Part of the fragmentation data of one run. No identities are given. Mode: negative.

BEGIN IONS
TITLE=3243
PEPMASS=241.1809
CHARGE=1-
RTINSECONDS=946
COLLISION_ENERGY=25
202.050 65
202.079 999
202.101 92
202.107 42
END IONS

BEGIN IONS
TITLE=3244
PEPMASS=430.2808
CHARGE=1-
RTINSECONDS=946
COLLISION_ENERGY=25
141.128 46
202.079 999
202.101 110
202.107 57
241.181 380
242.185 108
END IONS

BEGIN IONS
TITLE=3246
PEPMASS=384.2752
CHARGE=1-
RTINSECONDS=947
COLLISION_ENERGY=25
202.043 65
202.079 999
202.101 101
202.108 51
END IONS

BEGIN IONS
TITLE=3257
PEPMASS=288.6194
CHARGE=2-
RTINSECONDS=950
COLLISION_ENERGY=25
202.050 92
202.079 999
202.101 88
288.620 169
END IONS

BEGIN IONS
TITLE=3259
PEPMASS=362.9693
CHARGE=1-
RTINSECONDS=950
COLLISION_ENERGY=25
118.992 166
168.989 573
202.079 999
202.101 120
202.107 44
202.114 45
318.980 628
END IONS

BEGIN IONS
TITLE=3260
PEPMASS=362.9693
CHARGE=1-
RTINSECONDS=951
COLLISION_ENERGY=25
118.992 107
168.989 320
202.079 999
202.101 119
202.107 58
318.980 383
END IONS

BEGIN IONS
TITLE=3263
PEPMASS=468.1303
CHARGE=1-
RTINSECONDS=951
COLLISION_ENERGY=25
202.050 84
202.079 999
202.101 97
202.114 41
376.120 52
378.136 44
394.131 178
440.136 158
END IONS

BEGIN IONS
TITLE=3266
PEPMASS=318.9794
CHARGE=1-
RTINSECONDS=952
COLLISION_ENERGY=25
118.992 422
168.989 999
202.079 727
202.101 86
202.107 46
318.980 844
END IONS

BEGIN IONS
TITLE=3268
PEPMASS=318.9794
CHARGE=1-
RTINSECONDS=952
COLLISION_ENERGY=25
118.992 327
168.989 837
169.993 66
202.079 999
202.101 84
318.980 551
END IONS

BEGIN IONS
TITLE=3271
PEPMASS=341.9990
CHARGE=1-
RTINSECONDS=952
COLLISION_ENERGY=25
202.050 68
202.079 999
202.101 95
202.108 45
252.004 105
295.994 62
END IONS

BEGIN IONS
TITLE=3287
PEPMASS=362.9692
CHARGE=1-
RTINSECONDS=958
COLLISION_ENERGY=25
118.992 173
168.989 635
202.044 56
202.079 999
202.101 100
202.107 58
318.980 579
319.983 43
END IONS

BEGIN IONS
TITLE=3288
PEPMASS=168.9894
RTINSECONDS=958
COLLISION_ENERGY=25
81.021 23
90.928 27
99.915 24
104.928 23
115.897 27
121.970 22
124.160 24
152.871 25
168.989 999
END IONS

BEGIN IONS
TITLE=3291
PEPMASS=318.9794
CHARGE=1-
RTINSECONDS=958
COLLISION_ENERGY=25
118.992 397
168.989 999
202.079 746
202.101 80
202.108 43
318.980 852
END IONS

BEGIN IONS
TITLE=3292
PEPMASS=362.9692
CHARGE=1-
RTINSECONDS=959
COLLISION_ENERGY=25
118.992 123
168.989 363
202.044 46
202.079 999
202.101 115
202.107 44
318.980 323
END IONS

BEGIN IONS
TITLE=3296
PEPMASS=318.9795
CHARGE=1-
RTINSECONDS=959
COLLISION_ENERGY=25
118.992 380
168.989 913
169.993 50
202.079 999
202.101 101
202.108 52
318.980 592
END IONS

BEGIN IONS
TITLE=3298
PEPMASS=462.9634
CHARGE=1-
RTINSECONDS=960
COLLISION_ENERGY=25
202.050 88
202.079 999
202.101 98
202.107 42
END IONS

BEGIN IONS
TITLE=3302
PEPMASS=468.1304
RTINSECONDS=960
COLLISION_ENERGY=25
202.050 86
202.079 999
202.101 107
376.120 74
378.135 55
394.131 171
440.137 43
END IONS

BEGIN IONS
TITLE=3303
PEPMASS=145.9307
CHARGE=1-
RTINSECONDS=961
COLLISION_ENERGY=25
68.939 312
83.050 999
91.055 283
100.933 647
101.060 578
101.131 299
END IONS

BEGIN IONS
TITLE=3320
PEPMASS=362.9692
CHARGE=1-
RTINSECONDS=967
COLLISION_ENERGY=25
118.992 180
168.989 587
202.079 999
202.101 101
202.107 64
318.980 512
END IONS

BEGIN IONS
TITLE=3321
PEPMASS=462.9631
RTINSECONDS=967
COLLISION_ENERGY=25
202.044 41
202.079 999
202.101 104
END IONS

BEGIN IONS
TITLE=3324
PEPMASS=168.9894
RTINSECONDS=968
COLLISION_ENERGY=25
58.892 23
69.100 24
79.090 23
93.067 28
148.107 29
148.139 26
168.989 999
END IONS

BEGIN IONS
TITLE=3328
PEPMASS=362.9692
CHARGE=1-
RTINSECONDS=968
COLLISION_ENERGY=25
118.992 109
168.989 382
202.079 999
202.101 115
202.107 48
202.114 44
318.980 295
END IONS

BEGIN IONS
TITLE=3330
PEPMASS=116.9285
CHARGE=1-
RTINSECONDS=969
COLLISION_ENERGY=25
73.029 174
99.925 550
116.928 999
END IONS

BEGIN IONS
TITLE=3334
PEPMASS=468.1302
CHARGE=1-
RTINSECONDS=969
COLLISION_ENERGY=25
202.079 999
202.101 98
202.107 43
309.028 44
376.120 77
378.135 68
394.131 241
395.133 53
412.141 63
440.136 194
END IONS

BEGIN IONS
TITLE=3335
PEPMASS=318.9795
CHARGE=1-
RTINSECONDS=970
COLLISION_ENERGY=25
118.992 368
168.989 807
169.993 58
202.079 999
202.101 116
202.108 48
318.980 626
END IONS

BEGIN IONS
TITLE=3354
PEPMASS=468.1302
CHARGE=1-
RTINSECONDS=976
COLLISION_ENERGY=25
202.043 54
202.079 999
202.101 94
202.107 54
376.120 82
378.135 58
394.131 234
395.133 58
412.141 75
440.136 189
END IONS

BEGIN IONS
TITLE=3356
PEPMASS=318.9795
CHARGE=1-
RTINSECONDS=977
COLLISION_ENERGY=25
118.992 356
168.989 931
169.993 57
202.079 999
202.101 104
202.108 63
202.888 41
318.980 823
END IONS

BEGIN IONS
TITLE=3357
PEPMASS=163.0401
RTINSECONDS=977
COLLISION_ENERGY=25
54.939 117
55.941 109
57.078 128
91.055 999
118.992 516
122.041 112
150.936 167
163.040 124
END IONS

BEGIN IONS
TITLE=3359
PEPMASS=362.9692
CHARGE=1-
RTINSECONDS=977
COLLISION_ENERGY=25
118.992 180
168.989 583
202.079 999
202.101 113
202.107 49
318.980 441
END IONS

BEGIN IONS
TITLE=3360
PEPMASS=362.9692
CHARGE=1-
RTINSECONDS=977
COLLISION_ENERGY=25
118.992 124
168.989 414
202.043 42
202.079 999
202.101 93
202.107 46
318.980 370
END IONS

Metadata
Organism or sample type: Homo sapiens
Mass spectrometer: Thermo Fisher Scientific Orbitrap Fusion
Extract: methanol
Material: infant stool
Clinical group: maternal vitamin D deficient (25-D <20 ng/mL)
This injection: sample source: Infant Stool MS Ionization; chromatography: Reversed phase; Phenomenex Luna C18 (100 mm x 1 mm, 3-micron, 100 angstrom Pore); vitamin d status: Low
Data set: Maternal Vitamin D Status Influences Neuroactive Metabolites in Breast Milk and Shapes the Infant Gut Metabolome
